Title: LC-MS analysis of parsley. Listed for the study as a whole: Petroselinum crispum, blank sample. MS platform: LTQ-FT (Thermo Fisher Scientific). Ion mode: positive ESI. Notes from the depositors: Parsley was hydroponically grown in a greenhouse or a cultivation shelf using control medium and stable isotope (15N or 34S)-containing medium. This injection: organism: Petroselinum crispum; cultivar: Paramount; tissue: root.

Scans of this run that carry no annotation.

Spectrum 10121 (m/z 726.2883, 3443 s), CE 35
mz <- c(301.3539, 308.0930, 419.3825, 579.3282, 596.5958, 597.4336, 608.3872, 651.3782, 708.1017, 709.0054)
I <- c(51, 13, 1000, 127, 15, 41, 57, 31, 24, 13)

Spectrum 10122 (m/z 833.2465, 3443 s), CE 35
mz <- c(271.0740, 272.1975, 433.1504, 475.2681, 501.3509, 519.1898, 520.2928, 585.2996, 747.2230, 815.3388)
I <- c(711, 66, 90, 34, 15, 1000, 124, 59, 18, 16)

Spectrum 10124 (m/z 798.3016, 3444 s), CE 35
mz <- c(274.1750, 359.1984, 377.1917, 488.2739, 506.2321, 651.3371, 669.4193, 762.4417, 779.6580, 780.4280)
I <- c(128, 123, 734, 486, 777, 730, 497, 105, 119, 1000)

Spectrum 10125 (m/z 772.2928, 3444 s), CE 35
mz <- c(593.4324, 607.3553, 611.2970, 625.3548, 636.3145, 643.2202, 722.3633, 736.2261, 740.4523, 754.4208)
I <- c(78, 155, 82, 527, 120, 153, 206, 84, 534, 1000)

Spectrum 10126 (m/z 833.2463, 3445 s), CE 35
mz <- c(271.1742, 313.2380, 355.2423, 433.0573, 475.1775, 501.2844, 519.1794, 585.3349, 814.2007, 815.3751)
I <- c(735, 31, 26, 89, 35, 20, 1000, 55, 16, 20)

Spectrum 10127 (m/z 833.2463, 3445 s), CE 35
mz <- c(271.1277, 272.0898, 313.2167, 433.1657, 475.2865, 501.2113, 519.2034, 520.2871, 585.3690, 586.3917)
I <- c(649, 81, 22, 87, 31, 20, 1000, 182, 66, 21)

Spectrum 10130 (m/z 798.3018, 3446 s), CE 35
mz <- c(274.1374, 359.1979, 377.2292, 443.2834, 488.2590, 506.2662, 651.3923, 668.6665, 669.3690, 780.3469)
I <- c(161, 100, 710, 88, 478, 765, 479, 124, 484, 1000)

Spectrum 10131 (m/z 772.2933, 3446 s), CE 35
mz <- c(593.4140, 607.3685, 611.3768, 625.3212, 643.3433, 697.4028, 722.3873, 736.3860, 740.3391, 754.2823)
I <- c(124, 137, 57, 472, 129, 64, 219, 76, 761, 1000)

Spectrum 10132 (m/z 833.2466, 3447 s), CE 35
mz <- c(271.1036, 313.2438, 355.1910, 433.2495, 475.2839, 501.1485, 519.1979, 585.2813, 814.3613, 815.3742)
I <- c(815, 23, 46, 110, 23, 21, 1000, 123, 34, 39)

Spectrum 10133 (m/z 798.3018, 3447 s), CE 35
mz <- c(377.2069, 488.2543, 506.2348, 507.3380, 651.3693, 652.3906, 669.3130, 670.3605, 780.3997, 781.3839)
I <- c(920, 697, 1000, 293, 538, 239, 462, 266, 937, 467)

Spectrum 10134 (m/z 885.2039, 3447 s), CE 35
mz <- c(271.0882, 303.1719, 323.1693, 349.0592, 433.1739, 519.2432, 615.0900, 703.0718, 866.4652, 867.4635)
I <- c(592, 88, 94, 47, 71, 1000, 46, 131, 46, 59)

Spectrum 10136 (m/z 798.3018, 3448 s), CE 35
mz <- c(274.1951, 359.1143, 377.1683, 437.3835, 488.2365, 506.1959, 576.4394, 651.4196, 669.3111, 780.3072)
I <- c(98, 123, 701, 74, 423, 670, 93, 549, 462, 1000)

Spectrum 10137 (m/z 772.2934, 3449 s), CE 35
mz <- c(593.4111, 607.3625, 611.3950, 625.2789, 636.4130, 643.2871, 722.3537, 736.3552, 740.4083, 754.2658)
I <- c(145, 162, 89, 430, 99, 102, 381, 118, 879, 1000)

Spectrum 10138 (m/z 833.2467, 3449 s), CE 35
mz <- c(271.0947, 313.1257, 355.0904, 433.1647, 475.2228, 519.1916, 585.3704, 747.0228, 814.3581, 815.1406)
I <- c(790, 32, 55, 119, 30, 1000, 122, 21, 21, 33)

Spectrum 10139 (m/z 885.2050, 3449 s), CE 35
mz <- c(271.1594, 303.2796, 323.1923, 349.1630, 433.1677, 519.1662, 615.2477, 637.2344, 703.1832, 799.1000)
I <- c(632, 113, 105, 45, 81, 1000, 51, 65, 152, 41)

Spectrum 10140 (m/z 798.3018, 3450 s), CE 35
mz <- c(377.2073, 488.2615, 506.2267, 507.3195, 651.3420, 652.3646, 669.3056, 670.4540, 780.4135, 781.4293)
I <- c(943, 546, 841, 183, 720, 259, 539, 174, 1000, 391)

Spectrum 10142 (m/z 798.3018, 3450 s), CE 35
mz <- c(274.1075, 359.2727, 377.2589, 488.3192, 506.2318, 576.3141, 651.3989, 668.4619, 669.3634, 780.3760)
I <- c(108, 77, 584, 361, 518, 128, 625, 86, 333, 1000)

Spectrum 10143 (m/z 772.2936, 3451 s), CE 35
mz <- c(593.3752, 607.3834, 611.4760, 625.3411, 636.3915, 643.4593, 722.4092, 736.3282, 740.3929, 754.2441)
I <- c(109, 63, 50, 360, 76, 69, 336, 78, 1000, 908)

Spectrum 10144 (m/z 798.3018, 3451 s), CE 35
mz <- c(274.1400, 377.2241, 488.2418, 506.2443, 576.3663, 651.3322, 652.3058, 669.3007, 780.3604, 781.4772)
I <- c(96, 485, 289, 497, 146, 719, 151, 385, 1000, 188)

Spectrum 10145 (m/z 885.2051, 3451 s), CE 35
mz <- c(271.0425, 303.1368, 323.1120, 366.9836, 433.0378, 519.2448, 615.1267, 637.2341, 703.2156, 799.0574)
I <- c(588, 111, 98, 55, 62, 1000, 42, 44, 99, 40)

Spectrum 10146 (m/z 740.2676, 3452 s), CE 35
mz <- c(433.2967, 570.2712, 575.3909, 592.8503, 593.4637, 611.3173, 647.2389, 665.3063, 704.3301, 722.3216)
I <- c(67, 50, 83, 55, 448, 312, 35, 117, 21, 1000)

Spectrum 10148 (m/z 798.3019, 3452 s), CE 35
mz <- c(343.3047, 377.2775, 453.2250, 488.2640, 506.3273, 576.3182, 623.4133, 651.3565, 669.2265, 780.3658)
I <- c(80, 290, 108, 161, 209, 148, 91, 830, 275, 1000)

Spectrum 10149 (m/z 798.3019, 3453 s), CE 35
mz <- c(377.1863, 453.2719, 488.2657, 506.2750, 576.3304, 651.3270, 652.4585, 669.3245, 780.3940, 781.4681)
I <- c(273, 136, 160, 261, 173, 955, 115, 315, 1000, 148)

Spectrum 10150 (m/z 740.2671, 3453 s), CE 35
mz <- c(433.2625, 508.2105, 570.3036, 575.3997, 593.4240, 610.8002, 611.4211, 647.5292, 665.3672, 722.3305)
I <- c(61, 26, 41, 78, 509, 39, 260, 45, 127, 1000)

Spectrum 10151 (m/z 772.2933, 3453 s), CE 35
mz <- c(593.3924, 611.1887, 625.2921, 643.2535, 697.4901, 722.2537, 736.4642, 740.4161, 753.7415, 754.4111)
I <- c(152, 90, 354, 112, 64, 292, 71, 1000, 83, 838)

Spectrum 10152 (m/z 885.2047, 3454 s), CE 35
mz <- c(271.1794, 303.1952, 323.2443, 433.1351, 519.1755, 615.2501, 637.1431, 703.1670, 799.1266, 866.5356)
I <- c(547, 101, 73, 74, 1000, 47, 38, 107, 38, 83)

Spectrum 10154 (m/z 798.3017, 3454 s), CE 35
mz <- c(275.2278, 343.2630, 377.1815, 453.2648, 506.2125, 576.3300, 623.3846, 651.3162, 669.3560, 780.3919)
I <- c(92, 83, 118, 111, 97, 191, 120, 1000, 192, 906)

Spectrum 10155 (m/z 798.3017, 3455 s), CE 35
mz <- c(377.2306, 453.2494, 506.2495, 576.3242, 633.3506, 651.3538, 652.3904, 669.2935, 780.3978, 781.4228)
I <- c(164, 126, 128, 205, 124, 1000, 384, 298, 931, 425)

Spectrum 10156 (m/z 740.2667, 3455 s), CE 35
mz <- c(433.3546, 490.3322, 508.3077, 570.3455, 575.4423, 593.3251, 611.3900, 647.3351, 665.4597, 722.3516)
I <- c(70, 30, 24, 47, 94, 527, 298, 36, 122, 1000)

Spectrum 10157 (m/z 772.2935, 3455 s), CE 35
mz <- c(508.3683, 593.3191, 607.3570, 625.4416, 643.3708, 697.3905, 722.3188, 736.3906, 740.3265, 754.2845)
I <- c(46, 208, 49, 430, 125, 106, 286, 82, 807, 1000)

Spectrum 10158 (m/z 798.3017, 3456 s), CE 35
mz <- c(454.2967, 577.3687, 624.4221, 634.4098, 651.5381, 652.3859, 653.3351, 670.3404, 781.4487, 782.4070)
I <- c(87, 162, 79, 80, 212, 805, 184, 184, 1000, 216)

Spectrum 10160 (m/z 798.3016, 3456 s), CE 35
mz <- c(275.2173, 343.2015, 453.2834, 576.3444, 623.2674, 633.3769, 651.3549, 669.4405, 779.9044, 780.5336)
I <- c(93, 108, 172, 217, 180, 121, 1000, 169, 56, 931)

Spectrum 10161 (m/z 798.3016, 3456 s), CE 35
mz <- c(275.1937, 453.2681, 576.3250, 623.4255, 633.3679, 651.3871, 652.3600, 669.2566, 780.3555, 781.4129)
I <- c(77, 146, 204, 104, 84, 1000, 112, 225, 953, 133)

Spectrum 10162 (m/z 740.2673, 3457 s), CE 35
mz <- c(433.2336, 443.2157, 490.2703, 570.2712, 575.3292, 593.4141, 611.3200, 647.3683, 665.4319, 722.3607)
I <- c(63, 27, 27, 41, 98, 508, 285, 50, 106, 1000)

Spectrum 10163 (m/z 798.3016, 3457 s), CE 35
mz <- c(454.3254, 577.3965, 624.3825, 634.3851, 651.5952, 652.3766, 653.3611, 670.3387, 781.4160, 782.5164)
I <- c(90, 142, 92, 79, 229, 828, 175, 158, 1000, 211)

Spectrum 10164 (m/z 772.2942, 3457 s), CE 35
mz <- c(508.3248, 593.3012, 611.4692, 625.4055, 643.2175, 679.4481, 697.4388, 722.3777, 740.3072, 754.2639)
I <- c(43, 247, 47, 509, 114, 47, 79, 299, 495, 1000)

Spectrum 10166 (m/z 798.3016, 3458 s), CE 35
mz <- c(275.1919, 343.2181, 453.3672, 547.3233, 576.3131, 623.3913, 633.3806, 651.3360, 669.2593, 780.4153)
I <- c(84, 81, 159, 48, 210, 139, 94, 1000, 175, 918)

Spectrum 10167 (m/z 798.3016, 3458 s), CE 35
mz <- c(275.2443, 343.1371, 453.2479, 576.3724, 623.3544, 651.3195, 652.3731, 669.2427, 780.4073, 781.4213)
I <- c(81, 94, 163, 205, 158, 1000, 254, 209, 958, 272)

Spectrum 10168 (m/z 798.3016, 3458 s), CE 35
mz <- c(454.2893, 577.3633, 624.3780, 634.3603, 651.5646, 652.3699, 653.3979, 670.3252, 781.4093, 782.3961)
I <- c(100, 155, 102, 92, 254, 812, 108, 176, 1000, 141)

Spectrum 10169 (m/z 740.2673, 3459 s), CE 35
mz <- c(433.3338, 443.2359, 490.3984, 570.2700, 575.2884, 593.3186, 611.3133, 647.4484, 665.4741, 722.3253)
I <- c(68, 21, 23, 48, 102, 555, 274, 43, 135, 1000)

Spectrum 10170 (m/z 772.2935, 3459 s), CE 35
mz <- c(508.3315, 593.3137, 611.2520, 624.8423, 625.4689, 643.3071, 697.3293, 722.3148, 740.4120, 754.2859)
I <- c(59, 194, 62, 61, 508, 81, 87, 227, 322, 1000)

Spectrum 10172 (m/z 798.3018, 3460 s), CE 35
mz <- c(275.3089, 343.2717, 453.2841, 548.3806, 576.3201, 623.3633, 633.4113, 651.3444, 669.3174, 780.3329)
I <- c(75, 85, 155, 43, 230, 161, 114, 1000, 189, 934)

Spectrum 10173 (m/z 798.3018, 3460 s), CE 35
mz <- c(343.2300, 453.2961, 576.3344, 623.4009, 633.3735, 651.3326, 652.4098, 669.2382, 780.3455, 781.3901)
I <- c(92, 159, 206, 100, 95, 1000, 233, 223, 912, 283)

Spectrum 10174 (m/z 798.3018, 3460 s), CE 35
mz <- c(454.2886, 577.3296, 624.3786, 634.3837, 651.5302, 652.3964, 653.4321, 670.3174, 781.3729, 782.3659)
I <- c(108, 157, 103, 95, 249, 852, 138, 186, 1000, 179)

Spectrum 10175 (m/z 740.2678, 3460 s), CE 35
mz <- c(433.2369, 490.2682, 508.3596, 570.3851, 575.4037, 593.3656, 611.2868, 647.2994, 665.4040, 722.3374)
I <- c(51, 28, 24, 34, 88, 601, 263, 33, 117, 1000)

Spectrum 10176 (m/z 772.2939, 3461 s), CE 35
mz <- c(483.2456, 508.3104, 593.3686, 611.3364, 625.3367, 643.3211, 697.4503, 722.3272, 740.2905, 754.3024)
I <- c(40, 50, 205, 49, 552, 112, 107, 260, 268, 1000)

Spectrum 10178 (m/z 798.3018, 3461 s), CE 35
mz <- c(275.1902, 343.2408, 453.1923, 576.3206, 623.4147, 633.4602, 651.3307, 669.2481, 779.8964, 780.5116)
I <- c(77, 97, 138, 190, 130, 84, 1000, 176, 70, 792)

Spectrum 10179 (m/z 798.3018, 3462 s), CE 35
mz <- c(453.2319, 576.3178, 577.3126, 623.3722, 651.3615, 652.3638, 669.2855, 670.4071, 780.3897, 781.4149)
I <- c(162, 172, 141, 146, 1000, 805, 196, 151, 777, 880)

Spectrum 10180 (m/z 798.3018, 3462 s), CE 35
mz <- c(454.2735, 577.3478, 624.4391, 634.4185, 651.4579, 652.3550, 653.3832, 670.2746, 781.3975, 782.3839)
I <- c(97, 140, 92, 86, 185, 863, 192, 198, 1000, 233)

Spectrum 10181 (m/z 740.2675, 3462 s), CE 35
mz <- c(433.3559, 490.3173, 508.3115, 570.4503, 575.3484, 593.3658, 611.3455, 647.3930, 665.3727, 722.3320)
I <- c(53, 20, 18, 23, 95, 725, 252, 45, 137, 1000)

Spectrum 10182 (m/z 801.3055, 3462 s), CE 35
mz <- c(455.2997, 578.2972, 625.3831, 635.4233, 652.6082, 653.3771, 654.4465, 671.3142, 782.3621, 783.4949)
I <- c(103, 158, 124, 75, 211, 851, 89, 189, 1000, 119)

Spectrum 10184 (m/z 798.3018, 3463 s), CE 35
mz <- c(275.2619, 343.2621, 453.2637, 548.3905, 576.3406, 623.2173, 633.4016, 651.3642, 669.1931, 780.3932)
I <- c(100, 103, 153, 53, 208, 162, 115, 1000, 173, 921)

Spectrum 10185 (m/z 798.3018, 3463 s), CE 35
mz <- c(275.1928, 453.2595, 576.3528, 623.4201, 633.3961, 651.4037, 652.4619, 669.2535, 780.3657, 781.4031)
I <- c(84, 162, 199, 103, 83, 1000, 267, 199, 861, 300)

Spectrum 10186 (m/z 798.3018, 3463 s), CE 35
mz <- c(454.2814, 577.3560, 624.3941, 634.4222, 651.4973, 652.3939, 653.3863, 670.3224, 781.4062, 782.4062)
I <- c(111, 142, 96, 85, 203, 820, 141, 166, 1000, 177)

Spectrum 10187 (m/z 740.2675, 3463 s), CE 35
mz <- c(417.2697, 433.3525, 490.2217, 570.1939, 575.3182, 593.3834, 611.3178, 647.3922, 665.4140, 722.3298)
I <- c(18, 51, 18, 31, 92, 805, 217, 45, 128, 1000)

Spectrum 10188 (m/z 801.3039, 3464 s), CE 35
mz <- c(343.2120, 455.2932, 578.3356, 625.5042, 635.4301, 651.4182, 652.5751, 653.3894, 671.3159, 782.3865)
I <- c(60, 97, 148, 100, 82, 54, 184, 844, 177, 1000)

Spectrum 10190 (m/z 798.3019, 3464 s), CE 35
mz <- c(275.2159, 343.2545, 453.3509, 548.3612, 576.3074, 623.3864, 633.4213, 651.3876, 669.2152, 780.4175)
I <- c(84, 85, 157, 67, 207, 144, 95, 1000, 178, 917)

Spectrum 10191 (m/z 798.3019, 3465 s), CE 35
mz <- c(275.2008, 453.2809, 576.3557, 623.3056, 633.4152, 651.3809, 652.3599, 669.2580, 780.3730, 781.3904)
I <- c(95, 174, 188, 122, 97, 1000, 312, 179, 834, 378)

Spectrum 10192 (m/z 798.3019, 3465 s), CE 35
mz <- c(454.2902, 577.3582, 624.3954, 634.4185, 651.5856, 652.3770, 653.4572, 670.3018, 781.4071, 782.5102)
I <- c(100, 181, 89, 92, 221, 840, 107, 176, 1000, 113)

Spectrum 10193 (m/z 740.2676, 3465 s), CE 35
mz <- c(417.3245, 433.2289, 570.3188, 575.3464, 593.3494, 611.3416, 647.4409, 665.3577, 704.3250, 722.2805)
I <- c(18, 46, 23, 82, 888, 217, 34, 147, 18, 1000)
